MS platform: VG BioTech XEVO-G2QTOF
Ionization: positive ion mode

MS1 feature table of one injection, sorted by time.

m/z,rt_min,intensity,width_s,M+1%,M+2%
171.149,5.01,3.5e2,1,-,-
191.142,5.03,4.3e2,2,-,-
511.192,5.04,4.1e2,1,26,-
1250.331,5.04,3.8e2,1,-,-
171.146,5.04,3.8e2,2,-,-
1249.294,5.05,4.0e2,1,-,-
546.216,5.05,4.9e2,2,-,-
1250.353,5.05,3.3e2,1,-,-
581.211,5.05,3.7e2,1,-,-
610.160,5.06,4.1e2,0,-,-
1153.360,5.06,3.5e2,1,-,-
1170.359,5.06,7.4e2,2,-,-
511.185,5.06,4.1e2,1,-,-
666.176,5.06,3.5e2,3,-,-
529.200,5.06,8.1e2,2,-,-
1250.293,5.06,6.3e2,3,-,-
763.136,5.06,3.9e2,3,-,-
627.154,5.07,7.8e2,2,-,-
630.283,5.07,7.1e2,1,-,-
666.187,5.07,6.8e2,1,38,-
1169.355,5.07,8.3e2,3,-,-
1250.323,5.07,7.7e2,2,-,-
481.178,5.07,4.3e2,2,-,-
1152.343,5.07,5.2e2,3,-,-
492.172,5.07,3.7e2,1,-,-
589.136,5.07,5.2e2,2,-,-
1251.324,5.07,5.1e2,2,-,-
481.186,5.08,5.2e2,4,-,-
631.270,5.08,4.1e2,3,-,-
726.382,5.08,3.7e2,1,-,-
631.286,5.08,5.1e2,1,-,-
192.145,5.08,3.6e2,2,-,-
627.143,5.09,4.2e2,1,-,-
763.135,5.09,4.5e2,1,-,-
628.165,5.09,4.1e2,1,-,-
648.173,5.09,3.8e2,1,-,-
1250.313,5.09,5.5e2,1,-,-
467.243,5.09,4.6e2,1,-,-
441.301,5.09,3.6e2,1,-,-
725.376,5.09,9.2e2,2,-,-
627.170,5.09,7.3e2,2,-,-
1249.347,5.10,4.1e2,1,-,-
763.141,5.10,3.8e2,1,38,-
1256.396,5.10,5.2e2,1,-,-
1170.342,5.10,3.5e2,1,-,-
1256.357,5.10,7.3e2,1,-,-
595.183,5.10,3.4e2,1,-,-
630.280,5.11,8.9e2,1,-,-
158.956,5.11,3.6e2,1,-,-
610.153,5.11,3.7e2,1,-,-
630.264,5.11,5.6e2,1,-,-
511.194,5.11,4.3e2,1,-,-
615.195,5.12,5.3e2,2,-,-
614.222,5.12,5.0e2,1,-,-
609.134,5.12,4.4e2,1,-,-
545.213,5.12,6.9e2,1,-,-
1256.352,5.12,5.5e2,1,-,-
635.213,5.12,4.6e2,1,-,-
609.148,5.13,6.8e2,1,-,-
630.220,5.13,3.8e2,0,-,-
608.169,5.13,6.7e2,1,-,-
514.214,5.13,3.3e2,1,-,-
615.217,5.14,4.0e2,1,-,-
511.192,5.14,5.7e2,1,-,-
649.168,5.15,4.2e2,1,-,-
112.017,5.15,3.3e2,5,-,-
609.161,5.16,6.8e2,2,29,-
819.289,5.16,8.8e2,3,-,-
663.113,5.16,4.5e2,1,29,-
1017.363,5.16,4.1e2,2,-,-
482.193,5.16,7.2e2,2,-,-
634.215,5.16,3.7e2,1,-,-
314.138,5.17,6.6e2,1,-,-
609.143,5.17,5.6e2,2,-,-
614.216,5.17,4.6e2,0,36,-
819.263,5.17,4.3e2,1,-,-
663.125,5.17,3.7e2,4,32,-
663.099,5.18,3.5e2,2,-,-
511.195,5.18,8.4e2,1,-,-
537.213,5.18,6.0e2,1,-,-
590.142,5.18,6.5e2,1,39,-
482.181,5.18,5.8e2,2,-,-
1017.348,5.18,3.9e2,3,102,-
646.257,5.19,6.4e2,1,-,-
463.177,5.19,3.3e2,2,-,-
537.203,5.19,4.2e2,2,-,-
646.248,5.19,5.7e2,3,33,-
482.203,5.19,3.4e2,1,-,-
724.345,5.20,6.2e2,1,-,-
111.020,5.20,8.2e2,6,-,-
642.171,5.20,3.3e2,2,-,-
439.284,5.20,8.5e2,3,32,-
608.166,5.20,4.5e2,2,-,-
724.333,5.23,3.3e2,1,-,-
724.356,5.23,6.2e2,1,-,-
763.252,5.23,4.4e2,1,-,-
110.022,5.23,4.1e2,2,-,-
112.018,5.23,3.3e2,1,-,-
608.136,5.23,6.4e2,3,-,-
169.978,5.23,3.3e2,7,-,-
491.176,5.24,7.4e2,1,-,-
110.019,5.24,3.9e2,3,-,-
439.273,5.24,3.6e2,1,-,-
439.289,5.24,4.5e2,2,-,-
642.183,5.24,5.2e2,2,-,-
493.182,5.24,4.3e2,1,-,-
158.958,5.25,6.6e2,2,-,-
491.168,5.25,7.3e2,2,27,-
112.015,5.25,3.4e2,1,-,-
763.243,5.25,7.0e2,1,-,-
597.214,5.25,6.5e2,1,-,-
512.193,5.26,5.8e2,1,-,-
467.204,5.27,3.9e2,2,-,-
495.187,5.28,4.3e2,1,-,-
747.129,5.28,3.9e2,2,-,-
608.148,5.28,4.1e2,1,-,-
475.169,5.28,4.5e2,1,38,-
636.317,5.28,4.0e2,2,44,-
529.201,5.28,9.1e2,1,-,-
595.173,5.28,4.0e2,1,-,-
820.275,5.28,3.8e2,1,-,-
762.244,5.28,8.3e2,0,-,-
573.147,5.28,5.9e2,1,44,-
513.212,5.28,3.8e2,2,-,-
484.206,5.29,8.7e2,2,-,-
747.147,5.29,4.0e2,1,-,-
598.210,5.29,3.4e2,1,-,-
1218.321,5.29,6.1e2,4,43,-
1217.366,5.29,4.5e2,1,-,-
475.183,5.29,4.0e2,1,-,-
632.188,5.29,4.9e2,1,-,-
747.137,5.30,5.9e2,2,-,-
247.132,5.30,3.9e2,1,-,-
158.963,5.30,3.7e2,1,-,-
513.214,5.30,7.8e2,1,-,-
573.136,5.30,4.8e2,1,-,-
449.199,5.30,4.7e2,3,-,-
1039.406,5.30,4.0e2,2,-,-
467.177,5.30,6.3e2,2,-,-
533.252,5.30,4.7e2,2,31,-
762.244,5.30,3.5e2,1,-,-
1217.288,5.30,6.2e2,1,-,-
1217.350,5.30,5.8e2,1,47,67
1140.355,5.31,6.4e2,1,-,-
573.150,5.31,6.5e2,1,-,-
533.260,5.31,5.7e2,3,-,-
1120.367,5.31,5.7e2,2,-,-
612.178,5.31,4.5e2,1,-,-
1119.340,5.31,9.3e2,2,-,-
513.197,5.31,6.2e2,2,-,-
1039.389,5.31,5.0e2,3,-,-
495.185,5.32,4.3e2,1,-,-
475.180,5.32,4.2e2,1,-,-
467.211,5.32,4.0e2,1,-,-
529.218,5.32,6.0e2,1,-,-
1219.301,5.32,4.4e2,1,-,-
530.217,5.32,4.0e2,3,-,-
594.175,5.32,5.9e2,1,-,-
612.266,5.32,3.5e2,3,-,-
818.268,5.32,8.5e2,1,-,-
467.164,5.32,5.9e2,1,-,-
761.262,5.32,5.5e2,1,-,-
1217.279,5.32,4.6e2,1,-,-
209.154,5.32,4.4e2,2,-,-
612.160,5.32,3.4e2,1,-,-
1119.358,5.32,8.1e2,1,-,-
1219.326,5.32,3.4e2,1,-,-
1140.367,5.32,5.1e2,1,-,-
158.959,5.32,4.6e2,1,-,-
573.145,5.33,5.1e2,2,-,-
475.170,5.33,5.3e2,3,-,-
553.237,5.33,4.3e2,1,-,-
610.717,5.33,4.2e2,2,48,-
749.127,5.33,3.4e2,1,-,-
552.241,5.33,5.3e2,1,-,-
631.294,5.33,3.6e2,1,-,-
738.338,5.33,3.5e2,2,-,-
1119.342,5.33,3.5e2,2,-,-
583.215,5.34,4.2e2,1,-,-
509.170,5.34,7.6e2,1,-,-
454.266,5.34,3.8e2,1,-,-
428.193,5.34,3.6e2,1,-,-
1137.325,5.34,8.9e2,1,-,-
466.194,5.34,6.0e2,1,-,-
594.153,5.35,5.8e2,2,-,-
554.249,5.35,5.2e2,1,-,-
747.148,5.35,4.1e2,1,-,-
611.173,5.36,6.6e2,1,-,-
554.231,5.36,4.0e2,1,41,-
453.261,5.36,9.3e2,3,-,-
737.347,5.36,7.3e2,1,-,-
484.208,5.36,7.0e2,2,23,-
1138.361,5.36,6.0e2,1,-,-
761.256,5.36,4.8e2,2,-,-
583.221,5.36,3.7e2,1,-,-
554.258,5.36,5.8e2,1,-,-
725.374,5.37,4.6e2,1,-,-
494.192,5.37,7.4e2,1,-,-
441.302,5.37,3.8e2,2,-,-
593.139,5.37,6.0e2,1,-,-
509.170,5.37,3.3e2,1,-,-
169.976,5.37,3.3e2,2,-,-
631.288,5.38,3.7e2,0,-,-
465.195,5.38,7.0e2,1,-,-
185.153,5.38,5.7e2,3,-,-
761.265,5.39,4.7e2,1,-,-
169.087,5.39,3.6e2,2,-,-
167.141,5.40,4.2e2,3,-,-
158.961,5.40,8.4e2,6,-,-
593.166,5.40,4.6e2,0,-,-
648.422,5.40,4.4e2,1,59,-
493.190,5.40,6.0e2,1,-,-
511.178,5.41,3.4e2,1,-,-
553.255,5.41,4.2e2,1,-,-
128.951,5.41,3.4e2,1,-,-
511.188,5.41,4.7e2,1,-,-
579.194,5.42,6.2e2,3,-,-
155.106,5.42,3.8e2,2,-,-
110.019,5.42,3.4e2,1,-,-
648.419,5.43,5.3e2,1,-,-
566.228,5.43,9.6e2,1,-,-
607.156,5.43,4.0e2,1,-,-
112.017,5.44,4.7e2,3,-,-
155.104,5.44,3.6e2,0,-,-
513.210,5.44,3.8e2,1,-,-
579.177,5.44,4.4e2,2,-,-
648.406,5.44,4.3e2,1,-,-
607.147,5.45,4.0e2,1,-,-
487.195,5.45,7.8e2,2,-,-
155.106,5.45,4.1e2,3,-,-
638.197,5.45,5.2e2,2,-,-
640.198,5.46,9.6e2,2,-,-
591.142,5.46,4.7e2,1,-,-
494.304,5.46,3.4e2,1,-,-
640.188,5.46,6.8e2,1,-,-
137.133,5.46,5.6e2,4,-,-
591.166,5.46,4.6e2,1,-,-
579.191,5.46,3.7e2,1,17,-
513.218,5.47,7.0e2,2,-,-
568.217,5.47,5.3e2,0,-,-
567.220,5.47,5.1e2,2,-,-
295.101,5.47,4.4e2,2,-,-
494.292,5.47,5.8e2,2,-,-
567.201,5.47,5.2e2,2,-,-
1250.276,5.47,4.6e2,1,-,-
627.181,5.47,9.5e2,1,-,-
591.155,5.47,3.8e2,1,-,-
566.196,5.48,5.9e2,1,-,-
137.129,5.48,5.4e2,2,-,-
763.119,5.48,3.8e2,1,-,-
185.152,5.48,4.1e2,0,-,-
547.219,5.48,3.6e2,1,-,-
1151.299,5.48,9.1e2,1,-,-
1249.263,5.48,4.8e2,1,-,-
1071.400,5.48,4.1e2,1,-,-
1053.358,5.48,4.0e2,1,-,-
499.205,5.49,5.9e2,2,36,-
586.235,5.49,4.0e2,2,-,-
667.195,5.49,8.1e2,1,-,-
530.204,5.49,4.6e2,2,-,-
163.040,5.49,3.7e2,2,-,-
547.227,5.49,5.1e2,1,-,-
1290.322,5.50,4.7e2,3,-,-
586.222,5.50,4.4e2,1,-,-
1053.337,5.50,3.6e2,1,-,-
1133.335,5.50,5.0e2,1,42,-
761.113,5.50,3.9e2,1,-,-
763.131,5.50,6.1e2,3,-,-
547.211,5.51,9.2e2,2,-,-
1071.375,5.51,7.3e2,1,56,27
566.233,5.51,4.9e2,1,-,-
195.138,5.51,3.4e2,4,-,-
530.196,5.51,4.9e2,1,-,-
191.143,5.51,3.9e2,3,-,-
1071.390,5.51,6.7e2,3,-,-
133.101,5.51,4.5e2,2,-,-
209.153,5.51,3.9e2,4,-,-
586.235,5.51,4.2e2,1,-,-
1072.369,5.51,3.5e2,1,-,-
1053.397,5.52,6.5e2,3,-,-
511.188,5.52,5.4e2,4,28,-
569.218,5.52,4.1e2,3,-,-
481.186,5.52,4.4e2,1,-,-
1252.346,5.52,3.8e2,2,-,-
1072.393,5.52,3.9e2,1,-,-
1053.356,5.52,7.2e2,1,-,-
500.202,5.52,3.4e2,1,-,-
568.204,5.53,6.4e2,1,-,-
586.237,5.53,4.5e2,2,-,-
530.204,5.53,5.3e2,1,-,-
608.143,5.53,5.3e2,1,56,-
547.198,5.53,4.6e2,0,-,-
763.143,5.54,4.4e2,1,-,-
568.218,5.54,8.4e2,2,-,-
526.272,5.54,3.3e2,1,-,-
1251.331,5.54,9.2e2,1,-,-
511.194,5.54,4.7e2,2,17,-
628.166,5.54,4.5e2,1,-,-
530.197,5.55,3.6e2,1,-,-
609.152,5.55,5.6e2,2,-,-
500.204,5.55,4.1e2,1,-,-
609.160,5.56,5.9e2,2,-,-
667.186,5.56,5.4e2,3,-,-
565.198,5.56,4.9e2,1,-,-
481.186,5.56,3.8e2,1,-,-
628.156,5.56,3.6e2,3,-,-
763.128,5.56,6.0e2,1,-,-
1251.350,5.56,3.5e2,1,-,-
259.206,5.56,3.5e2,1,-,-
761.130,5.56,4.7e2,1,-,-
763.144,5.57,4.0e2,1,-,-
586.231,5.57,4.1e2,1,48,-
579.189,5.57,3.3e2,2,-,-
763.122,5.57,4.2e2,1,51,-
1249.268,5.57,3.8e2,1,-,-
568.226,5.58,4.4e2,1,-,-
526.270,5.58,4.0e2,2,-,-
510.193,5.58,3.8e2,1,-,-
763.132,5.59,6.6e2,1,-,-
163.040,5.59,3.7e2,3,-,-
525.273,5.59,5.6e2,1,-,-
546.217,5.60,5.8e2,1,25,-
499.198,5.60,3.7e2,1,-,-
546.198,5.61,4.6e2,2,-,-
674.206,5.61,5.1e2,1,-,-
607.136,5.62,8.6e2,1,-,-
509.168,5.62,3.4e2,1,48,-
579.181,5.62,5.5e2,4,-,-
110.019,5.63,4.7e2,2,-,-
579.192,5.64,7.3e2,3,-,-
511.199,5.64,5.7e2,1,-,-
626.170,5.65,4.2e2,1,-,-
1289.489,5.65,5.5e2,1,-,-
590.262,5.66,4.0e2,1,-,-
1289.144,5.66,4.0e2,1,-,-
1289.828,5.66,6.7e2,2,47,-
1290.168,5.66,5.2e2,3,-,-
169.974,5.66,3.4e2,1,-,-
589.263,5.66,8.0e2,1,35,-
1290.515,5.66,4.6e2,1,-,-
112.018,5.67,6.2e2,3,-,-
169.977,5.67,3.7e2,5,-,-
646.269,5.67,5.2e2,1,-,-
1289.847,5.68,4.6e2,0,-,-
1289.501,5.68,5.2e2,1,-,-
110.019,5.68,4.5e2,6,-,-
539.189,5.68,3.4e2,1,-,-
625.155,5.68,6.3e2,1,-,-
589.272,5.68,3.4e2,1,-,-
625.167,5.68,4.4e2,0,46,-
130.965,5.68,3.6e2,1,-,-
588.276,5.69,4.1e2,1,-,-
333.083,5.69,3.6e2,2,-,-
544.213,5.69,5.5e2,1,-,-
539.191,5.69,5.7e2,1,38,-
565.144,5.70,5.2e2,2,-,-
157.122,5.70,3.6e2,4,-,-
169.977,5.70,3.6e2,1,-,-
589.260,5.70,3.4e2,1,-,-
511.180,5.70,5.9e2,1,-,-
492.175,5.70,5.5e2,4,-,-
595.180,5.71,6.5e2,3,-,-
312.574,5.71,4.4e2,2,-,-
565.164,5.71,4.0e2,2,-,-
139.113,5.71,3.7e2,1,-,-
493.181,5.71,5.6e2,1,34,-
544.216,5.71,6.8e2,4,-,-
530.207,5.71,6.7e2,3,-,-
618.303,5.71,4.3e2,1,-,-
595.190,5.71,4.0e2,3,-,-
637.321,5.72,9.3e2,3,34,12
492.168,5.72,3.9e2,2,-,-
549.213,5.72,4.4e2,2,57,-
547.191,5.75,5.1e2,2,-,-
606.240,5.75,4.8e2,3,-,-
504.213,5.75,6.6e2,4,-,-
530.218,5.75,3.6e2,1,-,-
130.969,5.76,3.5e2,1,-,-
547.205,5.76,6.9e2,1,37,31
606.229,5.76,6.2e2,3,-,-
509.177,5.76,9.5e2,1,-,-
690.239,5.76,5.3e2,1,-,-
395.330,5.76,3.8e2,1,23,-
112.017,5.77,6.5e2,7,-,-
690.213,5.77,5.5e2,2,-,-
431.221,5.77,3.5e2,1,-,-
130.965,5.77,3.4e2,1,-,-
186.955,5.77,3.4e2,1,-,-
579.196,5.78,3.5e2,1,-,-
547.201,5.78,7.7e2,2,-,-
614.219,5.78,3.6e2,1,-,-
169.087,5.78,3.3e2,1,-,-
431.219,5.79,6.5e2,1,-,-
599.205,5.79,8.8e2,3,-,-
153.127,5.79,3.3e2,1,-,-
169.973,5.79,3.7e2,1,-,-
431.227,5.80,8.5e2,1,-,-
449.243,5.80,4.0e2,1,-,-
449.237,5.81,5.8e2,1,-,-
503.216,5.81,4.5e2,1,-,-
